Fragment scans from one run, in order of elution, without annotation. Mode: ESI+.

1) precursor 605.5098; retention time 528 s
m/z,height
605.507,1.000
603.409,0.075
97.100,0.063
603.462,0.057
134.071,0.046
602.411,0.041
261.117,0.041
137.132,0.038
149.096,0.036
347.210,0.036
245.182,0.036
215.139,0.034
321.241,0.033
241.180,0.032
340.326,0.031
161.135,0.030
195.127,0.030
179.066,0.029

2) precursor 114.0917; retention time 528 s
m/z,height
114.091,1.000
97.086,0.141

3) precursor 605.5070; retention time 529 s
m/z,height
605.509,1.000
603.415,0.137
603.462,0.056
111.083,0.033
132.103,0.030
137.134,0.029
217.206,0.028
325.219,0.028
261.199,0.028
295.148,0.027
111.112,0.027
205.124,0.027
602.467,0.027
159.082,0.026
225.185,0.025
265.108,0.025
416.359,0.024
259.175,0.024

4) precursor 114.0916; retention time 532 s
m/z,height
114.093,1.000

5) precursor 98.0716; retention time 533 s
m/z,height
98.073,1.000
84.395,0.136

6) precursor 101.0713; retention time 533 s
m/z,height
101.070,1.000
100.072,0.461

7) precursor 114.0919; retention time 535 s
m/z,height
114.092,1.000
95.812,0.047

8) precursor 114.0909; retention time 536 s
m/z,height
114.092,1.000
114.063,0.265
114.205,0.071
114.255,0.071

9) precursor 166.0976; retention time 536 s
m/z,height
166.097,1.000
125.082,0.242

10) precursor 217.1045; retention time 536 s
m/z,height
217.107,1.000
199.095,0.196

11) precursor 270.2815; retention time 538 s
m/z,height
270.280,1.000
113.060,0.149
191.176,0.106
135.118,0.092
243.097,0.074
182.127,0.069
233.160,0.067
211.134,0.065

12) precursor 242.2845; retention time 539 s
m/z,height
242.287,1.000
200.198,0.111
109.100,0.088
201.204,0.088
186.108,0.054
205.146,0.015

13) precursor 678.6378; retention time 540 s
m/z,height
283.266,1.000
678.639,0.719
255.234,0.714
676.604,0.286
284.261,0.271
280.261,0.227
269.248,0.195
263.237,0.182
675.558,0.160
297.279,0.154
291.221,0.119
256.225,0.110
238.255,0.092
675.486,0.092
455.426,0.091
267.259,0.087
262.255,0.085
233.175,0.084

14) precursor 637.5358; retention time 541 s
m/z,height
637.536,1.000
635.489,0.061
411.371,0.045
169.120,0.041
618.462,0.037
173.152,0.032
309.279,0.031
153.089,0.031
183.102,0.028
209.110,0.028
617.464,0.028
97.106,0.027
407.300,0.027
445.293,0.025
267.147,0.025
174.163,0.024
361.244,0.024
385.234,0.024

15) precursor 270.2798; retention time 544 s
m/z,height
270.281,1.000
229.221,0.136
243.204,0.132
253.224,0.127
230.145,0.125
111.081,0.113
252.139,0.104
195.139,0.097
205.199,0.092
252.221,0.079
107.082,0.074

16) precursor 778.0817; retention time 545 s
m/z,height
693.995,1.000
736.030,0.466
283.268,0.304
778.093,0.251
561.963,0.181
255.238,0.178
203.130,0.158
774.530,0.155
429.273,0.153
429.956,0.152
695.001,0.136
449.961,0.132
285.204,0.127
319.221,0.127
85.099,0.120
237.107,0.120
541.954,0.115
137.060,0.114

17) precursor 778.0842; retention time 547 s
m/z,height
693.987,1.000
371.100,0.338
736.016,0.224
736.064,0.220
694.995,0.179
778.080,0.160
117.092,0.152
561.970,0.151
372.098,0.128
223.054,0.109
226.911,0.107
245.228,0.097
389.930,0.093
176.143,0.091
297.276,0.088
315.954,0.087
318.928,0.087
267.002,0.084

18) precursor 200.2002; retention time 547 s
m/z,height
200.197,1.000
154.121,0.172
155.979,0.157
160.090,0.072

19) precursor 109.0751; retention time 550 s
m/z,height
109.075,1.000

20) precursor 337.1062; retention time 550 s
m/z,height
337.103,1.000
195.098,0.153
97.104,0.151
205.979,0.151
322.328,0.137
127.078,0.135
268.259,0.130
125.091,0.128
177.170,0.128
140.146,0.112
335.278,0.095
163.151,0.088
307.217,0.086
259.166,0.084
295.157,0.084
251.239,0.081
312.274,0.047

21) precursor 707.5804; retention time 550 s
m/z,height
707.578,1.000
579.976,0.067
117.088,0.056
264.182,0.050
255.242,0.042
493.424,0.042
223.922,0.038
295.939,0.038
175.135,0.036
169.040,0.036
181.132,0.035
256.251,0.034
115.079,0.034
157.119,0.034
310.281,0.034
383.242,0.033
505.426,0.033
665.494,0.032

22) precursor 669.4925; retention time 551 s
m/z,height
669.491,1.000
667.523,0.080
349.264,0.079
309.281,0.069
197.115,0.066
652.645,0.057
172.122,0.052
195.153,0.050
287.004,0.050
441.222,0.050
396.282,0.048
409.354,0.048
653.492,0.047
265.280,0.045
292.306,0.045
602.502,0.045
429.091,0.043
167.109,0.042

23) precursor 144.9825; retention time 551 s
m/z,height
144.986,1.000
121.967,0.727
131.955,0.119

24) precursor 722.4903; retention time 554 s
m/z,height
663.456,1.000
495.268,0.590
551.328,0.531
439.205,0.464
607.398,0.403
664.463,0.361
327.081,0.257
383.143,0.243
496.271,0.208
552.343,0.154
665.460,0.144
608.394,0.141
328.087,0.086
440.203,0.083
553.343,0.062
251.048,0.058
441.203,0.058
497.287,0.054

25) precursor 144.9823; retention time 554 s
m/z,height
121.970,1.000
144.981,0.834
131.961,0.115

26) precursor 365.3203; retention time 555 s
m/z,height
365.324,1.000
195.128,0.193
157.098,0.187
225.162,0.180
101.065,0.109
209.135,0.108
107.083,0.104
117.087,0.098
158.106,0.095
363.316,0.092
163.110,0.091
249.189,0.085
253.205,0.077
284.296,0.077
347.262,0.077
87.047,0.074
98.066,0.073
121.107,0.072

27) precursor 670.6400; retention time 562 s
m/z,height
670.636,1.000
652.622,0.422
268.267,0.274
370.358,0.226
653.646,0.187
667.512,0.178
269.272,0.153
282.283,0.140
250.253,0.125
634.599,0.122
163.115,0.115
287.288,0.115
361.024,0.112
649.636,0.112
278.276,0.107
99.080,0.106
291.227,0.106
635.643,0.106

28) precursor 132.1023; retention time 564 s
m/z,height
132.103,1.000
86.097,0.272
121.967,0.165

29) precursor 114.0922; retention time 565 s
m/z,height
114.093,1.000
114.063,0.039

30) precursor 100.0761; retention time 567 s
m/z,height
100.075,1.000
100.106,0.139

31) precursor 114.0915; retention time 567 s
m/z,height
114.089,1.000
114.054,0.186
113.018,0.077
114.212,0.044

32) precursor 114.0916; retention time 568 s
m/z,height
114.090,1.000
113.059,0.112

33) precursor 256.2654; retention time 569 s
m/z,height
256.265,1.000
179.110,0.275
239.177,0.261
157.078,0.243
219.138,0.232
245.174,0.154
124.090,0.146
254.247,0.139

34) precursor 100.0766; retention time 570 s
m/z,height
100.076,1.000
100.044,0.179

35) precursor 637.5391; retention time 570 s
m/z,height
637.536,1.000
635.527,0.254
309.279,0.144
411.350,0.086
236.242,0.084
295.270,0.075
621.600,0.069
620.611,0.062
284.280,0.059
295.150,0.057
111.085,0.055
161.137,0.055
169.123,0.053
412.369,0.053
177.171,0.051
281.246,0.051
329.178,0.049
339.276,0.049

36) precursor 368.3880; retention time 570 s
m/z,height
368.390,1.000
165.125,0.069
109.104,0.068
259.240,0.064
351.231,0.064
352.259,0.058
280.156,0.054
349.226,0.050
366.222,0.049
195.134,0.046
273.051,0.046
350.345,0.046
224.128,0.045
366.139,0.043
249.042,0.041
287.274,0.041
291.232,0.041
322.282,0.035

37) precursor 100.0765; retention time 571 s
m/z,height
100.076,1.000
99.058,0.448
100.115,0.321

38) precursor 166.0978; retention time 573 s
m/z,height
166.099,1.000
124.087,0.246

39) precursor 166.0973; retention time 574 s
m/z,height
166.097,1.000
165.112,0.220
165.166,0.148

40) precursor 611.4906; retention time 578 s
m/z,height
611.487,1.000
309.295,0.096
221.130,0.094
483.954,0.060
608.530,0.057
307.269,0.056
609.427,0.055
295.265,0.052
329.276,0.045
261.167,0.044
265.278,0.043
165.091,0.043
308.285,0.043
133.062,0.040
114.089,0.040
207.180,0.040
305.156,0.040
327.330,0.040

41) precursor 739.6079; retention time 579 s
m/z,height
739.603,1.000
737.553,0.043
203.124,0.038
283.265,0.027
97.067,0.023
411.364,0.023
359.035,0.022
118.100,0.022
270.252,0.021
653.960,0.017
95.084,0.017
133.088,0.017
341.019,0.017
132.100,0.016
229.198,0.016
539.444,0.016
486.293,0.016
284.265,0.015

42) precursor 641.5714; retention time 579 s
m/z,height
309.282,1.000
281.250,0.979
236.240,0.479
620.593,0.333
310.276,0.288
295.261,0.280
621.593,0.269
622.616,0.217
282.249,0.204
282.274,0.203
264.270,0.196
300.294,0.162
623.611,0.161
296.269,0.150
237.240,0.141
602.590,0.114
125.093,0.112
213.190,0.105

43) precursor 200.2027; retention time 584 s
m/z,height
200.201,1.000
190.997,0.130
186.078,0.086
198.186,0.027

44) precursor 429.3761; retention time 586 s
m/z,height
429.370,1.000
165.093,0.477
427.298,0.253
219.138,0.190
205.122,0.140
164.085,0.129
411.357,0.115
141.164,0.099
97.106,0.093
233.153,0.081
163.115,0.079
224.140,0.079
275.269,0.076
343.027,0.074
190.101,0.073
166.096,0.061
303.237,0.061
126.101,0.056

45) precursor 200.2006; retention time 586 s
m/z,height
200.203,1.000
113.059,0.194
172.103,0.171
141.164,0.117

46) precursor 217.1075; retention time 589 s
m/z,height
217.106,1.000
157.088,0.361
133.925,0.260
189.104,0.168
172.223,0.053

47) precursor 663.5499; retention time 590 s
m/z,height
663.552,1.000
255.231,0.116
241.214,0.095
238.090,0.052
283.204,0.051
283.248,0.046
123.077,0.044
520.363,0.043
281.263,0.043
367.400,0.043
551.356,0.041
644.580,0.041
278.105,0.039
168.140,0.039
238.224,0.038
227.217,0.036
327.087,0.036
661.517,0.035

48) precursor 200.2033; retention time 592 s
m/z,height
107.085,1.000

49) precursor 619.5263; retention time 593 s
m/z,height
619.527,1.000
262.251,0.178
540.011,0.129
617.462,0.122
241.217,0.110
245.934,0.079
90.019,0.071
289.944,0.069
309.951,0.066
246.909,0.064
107.082,0.063
152.072,0.062
604.593,0.059
225.932,0.057
263.253,0.056
269.243,0.055
477.995,0.054
389.248,0.053

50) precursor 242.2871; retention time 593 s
m/z,height
242.287,1.000
111.117,0.129
85.099,0.119
199.131,0.108
165.092,0.103
226.184,0.076
224.880,0.068
205.192,0.063

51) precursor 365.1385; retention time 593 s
m/z,height
365.134,1.000
363.178,0.295
347.191,0.161
117.093,0.157
149.100,0.132
229.143,0.119
291.192,0.105
345.157,0.096
349.346,0.096
243.092,0.085
347.323,0.065
191.103,0.051
249.103,0.036

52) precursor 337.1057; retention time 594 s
m/z,height
337.106,1.000
335.190,0.100
189.099,0.063
335.220,0.054
233.197,0.046
293.182,0.043
296.295,0.038
322.307,0.036
303.311,0.033
254.061,0.032
303.119,0.032
311.171,0.032
251.040,0.030
207.209,0.030
275.147,0.030
225.152,0.029
318.178,0.028
335.109,0.026

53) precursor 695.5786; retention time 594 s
m/z,height
695.578,1.000
693.563,0.130
693.471,0.046
335.178,0.032
263.233,0.023
169.087,0.022
363.354,0.020
426.451,0.020
684.701,0.020
233.177,0.020
381.184,0.020
453.368,0.018
676.693,0.018
693.644,0.017
432.188,0.017
221.222,0.016
401.166,0.016
339.134,0.016

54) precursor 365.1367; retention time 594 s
m/z,height
365.138,1.000
278.195,0.134
291.262,0.128
363.167,0.108
255.229,0.078
363.194,0.062
363.046,0.048
337.189,0.044
336.226,0.040

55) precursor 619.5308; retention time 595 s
m/z,height
619.528,1.000
393.973,0.086
263.262,0.069
540.008,0.056
263.179,0.054
193.204,0.045
229.923,0.044
238.124,0.042
313.287,0.042
262.266,0.041
393.180,0.040
117.087,0.038
505.333,0.038
617.475,0.037
181.118,0.037
365.132,0.035
317.301,0.035
572.404,0.032

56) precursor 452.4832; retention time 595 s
m/z,height
452.481,1.000
433.438,0.263
208.104,0.207
229.124,0.207
391.337,0.167
313.177,0.150
297.137,0.142
242.281,0.133
450.482,0.119
411.421,0.113
450.293,0.105
289.175,0.102
393.210,0.102
281.135,0.085
143.932,0.057
371.134,0.045

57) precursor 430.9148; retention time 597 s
m/z,height
226.953,1.000
90.981,0.280
123.123,0.226
374.130,0.169
392.137,0.157
175.980,0.149
203.137,0.146
294.934,0.138
386.837,0.134
228.962,0.115
284.834,0.096
383.352,0.080
262.071,0.065

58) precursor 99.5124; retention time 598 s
m/z,height
88.003,1.000
90.947,0.985
86.941,0.412

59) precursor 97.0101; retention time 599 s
m/z,height
88.953,1.000
81.938,0.625
94.072,0.586
90.946,0.317

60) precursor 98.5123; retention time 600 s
m/z,height
87.003,1.000
96.011,0.318
97.008,0.234
90.944,0.184
86.007,0.182
88.003,0.182
83.999,0.179
92.946,0.117

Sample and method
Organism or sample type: Homo sapiens
Acquired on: maXis
Preparation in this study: Skin swabs from face locations; LC-MS/MS on a maXis QTOF instrument.
Material: facial skin swab
Time: day 1, 0 hours after first use
Treatment: Colgate facial cleanser
Dataset: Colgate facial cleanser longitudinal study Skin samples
